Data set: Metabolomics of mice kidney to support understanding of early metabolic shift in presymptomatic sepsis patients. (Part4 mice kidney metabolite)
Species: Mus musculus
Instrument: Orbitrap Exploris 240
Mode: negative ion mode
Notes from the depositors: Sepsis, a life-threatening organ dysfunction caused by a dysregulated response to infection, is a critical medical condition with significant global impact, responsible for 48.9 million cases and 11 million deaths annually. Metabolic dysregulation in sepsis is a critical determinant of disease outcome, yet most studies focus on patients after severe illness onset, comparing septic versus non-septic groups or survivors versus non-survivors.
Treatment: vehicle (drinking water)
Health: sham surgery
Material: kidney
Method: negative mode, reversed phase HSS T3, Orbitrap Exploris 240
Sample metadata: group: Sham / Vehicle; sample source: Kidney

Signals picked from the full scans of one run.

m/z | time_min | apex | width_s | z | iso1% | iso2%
462.221 | 5.29 | 4.8e5 | 3 | 1 | 20 | -
187.861 | 5.29 | 1.3e5 | 24 | - | - | -
283.141 | 5.29 | 1.2e5 | 3 | - | - | -
244.029 | 5.29 | 8.0e4 | 3 | - | - | -
251.104 | 5.30 | 3.9e5 | 3 | - | - | -
344.183 | 5.30 | 2.1e5 | 3 | - | - | -
375.968 | 5.30 | 5.9e4 | 3 | - | - | -
233.097 | 5.31 | 3.5e5 | 3 | 1 | 9 | -
531.222 | 5.31 | 3.2e5 | 3 | 1 | 28 | -
357.961 | 5.31 | 2.8e5 | 3 | - | - | -
321.985 | 5.31 | 1.7e5 | 3 | - | - | -
359.958 | 5.31 | 1.7e5 | 3 | - | - | -
332.014 | 5.31 | 9.4e4 | 3 | - | - | -
342.002 | 5.33 | 3.3e5 | 3 | 1 | 24 | -
341.012 | 5.33 | 1.3e5 | 3 | - | - | -
315.065 | 5.33 | 1.2e5 | 3 | - | - | -
400.231 | 5.33 | 8.2e4 | 2 | - | - | -
530.205 | 5.33 | 8.2e4 | 3 | - | - | -
305.036 | 5.33 | 8.0e4 | 3 | - | - | -
314.057 | 5.33 | 7.3e4 | 3 | - | - | -
375.982 | 5.33 | 6.3e4 | 3 | - | - | -
377.979 | 5.33 | 6.0e4 | 3 | - | - | -
407.933 | 5.34 | 2.0e5 | 3 | - | - | -
427.991 | 5.34 | 1.3e5 | 3 | - | - | -
417.962 | 5.34 | 1.2e5 | 3 | - | - | -
382.993 | 5.34 | 1.0e5 | 3 | - | - | -
351.055 | 5.34 | 6.7e4 | 3 | - | - | -
343.210 | 5.35 | 5.4e5 | 3 | 1 | 13 | -
397.061 | 5.35 | 2.9e5 | 3 | - | - | -
389.168 | 5.35 | 1.6e5 | 3 | - | - | -
295.094 | 5.35 | 1.4e5 | 3 | - | - | -
409.930 | 5.35 | 1.1e5 | 3 | - | - | -
277.083 | 5.35 | 8.1e4 | 3 | - | - | -
233.013 | 5.35 | 6.4e4 | 3 | - | - | -
309.109 | 5.36 | 3.1e5 | 3 | 1 | 14 | -
131.035 | 5.36 | 1.2e5 | 3 | - | - | -
559.237 | 5.36 | 7.3e4 | 3 | - | - | -
316.151 | 5.36 | 6.5e4 | 4 | - | - | -
292.130 | 5.37 | 1.8e5 | 3 | - | - | -
475.243 | 5.37 | 1.2e5 | 3 | - | - | -
206.997 | 5.37 | 9.3e4 | 3 | - | - | -
379.162 | 5.37 | 6.5e4 | 3 | - | - | -
312.095 | 5.38 | 5.2e5 | 3 | 1 | 11 | -
390.954 | 5.38 | 3.7e5 | 3 | 1 | 11 | 59
380.082 | 5.38 | 3.6e5 | 3 | - | - | -
400.983 | 5.38 | 2.3e5 | 3 | - | - | -
411.012 | 5.38 | 1.5e5 | 3 | - | - | -
266.090 | 5.38 | 1.1e5 | 3 | - | - | -
533.172 | 5.38 | 1.0e5 | 3 | - | - | -
455.155 | 5.38 | 8.8e4 | 3 | - | - | -
330.167 | 5.38 | 8.2e4 | 3 | - | - | -
402.980 | 5.38 | 7.8e4 | 3 | - | - | -
304.063 | 5.38 | 6.6e4 | 3 | - | - | -
134.047 | 5.38 | 6.2e4 | 3 | - | - | -
302.066 | 5.39 | 1.9e5 | 3 | - | - | -
395.157 | 5.40 | 4.9e5 | 3 | 1 | 17 | -
292.167 | 5.40 | 3.9e5 | 3 | 1 | 13 | -
373.220 | 5.40 | 8.4e4 | 3 | - | - | -
397.061 | 5.42 | 2.0e5 | 3 | - | - | -
144.067 | 5.43 | 2.6e5 | 3 | - | - | -
387.189 | 5.43 | 1.4e5 | 3 | - | - | -
288.989 | 5.43 | 1.1e5 | 3 | - | - | -
278.960 | 5.43 | 9.6e4 | 3 | - | - | -
627.845 | 5.43 | 9.3e4 | 3 | 2 | 59 | -
314.937 | 5.43 | 7.2e4 | 3 | - | - | -
304.908 | 5.43 | 6.3e4 | 3 | - | - | -
265.119 | 5.44 | 3.2e5 | 3 | - | - | -
221.842 | 5.44 | 1.7e5 | 25 | - | - | -
183.848 | 5.44 | 1.5e5 | 26 | - | - | -
257.819 | 5.44 | 1.2e5 | 25 | - | - | -
389.984 | 5.44 | 9.6e4 | 3 | - | - | -
581.269 | 5.44 | 9.4e4 | 3 | - | - | -
357.961 | 5.44 | 7.4e4 | 4 | - | - | -
172.868 | 5.45 | 1.1e5 | 25 | - | - | -
185.845 | 5.45 | 1.1e5 | 26 | - | - | -
233.096 | 5.45 | 9.1e4 | 3 | - | - | -
189.858 | 5.45 | 7.9e4 | 24 | - | - | -
745.374 | 5.45 | 6.1e4 | 3 | - | - | -
221.947 | 5.46 | 3.0e5 | 27 | 1 | 6 | -
219.845 | 5.46 | 2.8e5 | 25 | - | - | -
102.949 | 5.46 | 2.4e5 | 3 | - | - | -
199.805 | 5.46 | 7.8e4 | 6 | - | - | -
129.867 | 5.46 | 7.6e4 | 10 | - | - | -
123.878 | 5.46 | 6.2e4 | 8 | - | - | -
227.894 | 5.47 | 4.0e5 | 25 | - | - | -
205.840 | 5.47 | 3.8e5 | 6 | - | - | -
207.837 | 5.47 | 3.6e5 | 8 | - | - | -
211.918 | 5.47 | 2.2e5 | 25 | - | - | -
163.847 | 5.47 | 1.5e5 | 6 | - | - | -
161.850 | 5.47 | 1.4e5 | 6 | - | - | -
197.808 | 5.47 | 1.3e5 | 9 | - | - | -
255.822 | 5.47 | 1.3e5 | 25 | - | - | -
209.834 | 5.47 | 1.3e5 | 6 | - | - | -
195.811 | 5.47 | 1.3e5 | 8 | - | - | -
167.928 | 5.47 | 1.2e5 | 25 | - | - | -
123.902 | 5.47 | 1.1e5 | 26 | - | - | -
219.863 | 5.47 | 1.0e5 | 9 | - | - | -
238.875 | 5.47 | 1.0e5 | 9 | - | - | -
168.836 | 5.47 | 9.9e4 | 25 | - | - | -
148.879 | 5.47 | 8.7e4 | 25 | - | - | -
